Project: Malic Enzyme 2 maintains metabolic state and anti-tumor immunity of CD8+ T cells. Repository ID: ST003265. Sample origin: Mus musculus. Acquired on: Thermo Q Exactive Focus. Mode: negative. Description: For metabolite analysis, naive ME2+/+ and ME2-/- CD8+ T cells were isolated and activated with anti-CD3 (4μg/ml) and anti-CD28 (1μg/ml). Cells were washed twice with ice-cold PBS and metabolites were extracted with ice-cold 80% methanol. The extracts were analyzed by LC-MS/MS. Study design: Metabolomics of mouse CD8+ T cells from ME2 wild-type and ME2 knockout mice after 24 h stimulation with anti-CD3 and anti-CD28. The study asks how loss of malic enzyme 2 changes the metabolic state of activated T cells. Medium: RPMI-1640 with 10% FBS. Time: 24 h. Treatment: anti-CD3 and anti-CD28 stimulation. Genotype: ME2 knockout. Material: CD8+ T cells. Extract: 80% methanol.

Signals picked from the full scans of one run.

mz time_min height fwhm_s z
173.009 13.89 2.3e5 10 -
323.048 13.89 1.5e5 9 -
133.011 13.91 2.2e6 8 -
337.064 13.91 1.7e6 5 1
127.051 13.91 1.6e6 9 -
314.097 13.91 1.6e6 6 -
353.029 13.91 8.9e5 5 -
324.032 13.91 8.8e5 5 1
96.960 13.91 8.4e5 8 -
339.997 13.91 8.1e5 4 -
359.046 13.91 7.8e5 5 -
318.015 13.91 7.4e5 6 -
301.066 13.91 6.3e5 9 -
269.249 13.91 5.0e5 88 -
250.031 13.91 4.9e5 8 -
228.037 13.91 4.2e5 8 -
202.004 13.91 3.8e5 12 -
332.982 13.91 3.3e5 6 -
317.031 13.91 3.0e5 9 -
114.056 13.91 2.9e5 14 -
236.988 13.91 2.7e5 5 -
154.996 13.91 2.6e5 6 -
185.155 13.91 2.3e5 286 -
85.030 13.91 2.2e5 15 -
103.040 13.91 1.8e5 8 -
125.036 13.91 1.8e5 6 -
289.018 13.93 2.0e6 6 1
72.993 13.93 1.9e6 10 -
331.046 13.93 1.6e6 5 -
308.992 13.93 1.6e6 5 -
230.983 13.93 1.1e6 9 -
491.077 13.93 8.4e5 5 -
228.049 13.93 7.2e5 8 -
497.095 13.93 5.8e5 5 -
281.249 13.93 5.2e5 313 -
484.063 13.93 5.0e5 5 -
513.059 13.93 4.7e5 5 -
188.972 13.93 4.2e5 8 -
215.005 13.93 3.7e5 6 -
301.218 13.93 1.9e5 44 -
426.027 13.93 1.6e5 8 -
122.033 13.93 1.5e5 14 -
307.075 13.95 1.5e6 5 -
404.045 13.95 1.2e6 7 -
331.055 13.95 8.3e5 5 -
288.066 13.95 8.2e5 7 -
87.009 13.95 8.0e5 12 -
613.161 13.95 7.4e5 5 -
254.079 13.95 6.6e5 7 -
462.081 13.95 6.6e5 5 -
353.038 13.95 5.0e5 5 -
228.099 13.95 3.7e5 7 -
386.034 13.95 3.2e5 8 -
98.025 13.95 3.1e5 13 -
169.031 13.95 3.0e5 8 -
478.046 13.95 2.7e5 5 -
210.089 13.95 2.6e5 6 -
172.143 13.95 2.3e5 16 -
202.029 13.95 2.3e5 41 -
218.999 13.95 1.9e5 49 -
215.018 13.95 1.6e5 8 -
329.079 13.95 1.4e5 9 -
113.036 13.97 1.4e6 9 -
184.002 13.97 1.3e6 5 -
403.556 13.97 9.7e5 5 -
266.005 13.97 6.1e5 4 -
300.082 13.97 3.8e5 12 -
304.992 13.97 3.4e5 8 -
115.001 13.97 2.9e5 12 -
289.036 13.97 2.7e5 12 -
611.146 13.97 2.3e5 13 -
288.034 14.00 5.5e5 4 -
366.015 14.00 5.2e5 5 -
317.040 14.00 4.6e5 4 -
252.974 14.00 4.3e5 8 -
213.050 14.00 4.0e5 13 -
243.039 14.00 3.0e5 9 -
111.020 14.00 2.1e5 10 -
381.989 14.02 5.8e5 8 -
304.008 14.02 5.3e5 9 -
515.027 14.02 4.5e5 4 -
477.071 14.02 3.4e5 5 -
187.010 14.02 3.1e5 62 -
346.988 14.02 2.8e5 5 -
236.016 14.02 2.6e5 12 -
183.018 14.02 2.4e5 5 -
143.072 14.02 2.3e5 49 -
95.025 14.02 2.1e5 16 -
170.970 14.02 1.7e5 11 -
363.946 14.02 1.7e5 7 -
342.018 14.02 1.5e5 14 -
280.918 14.02 1.5e5 31 -
287.050 14.04 1.3e6 5 -
114.020 14.04 1.2e6 11 -
362.962 14.04 1.2e6 7 -
115.040 14.04 8.5e5 77 -
325.006 14.04 8.0e5 7 -
154.012 14.04 7.1e5 9 -
132.034 14.04 5.4e5 7 -
214.021 14.04 4.5e5 7 -
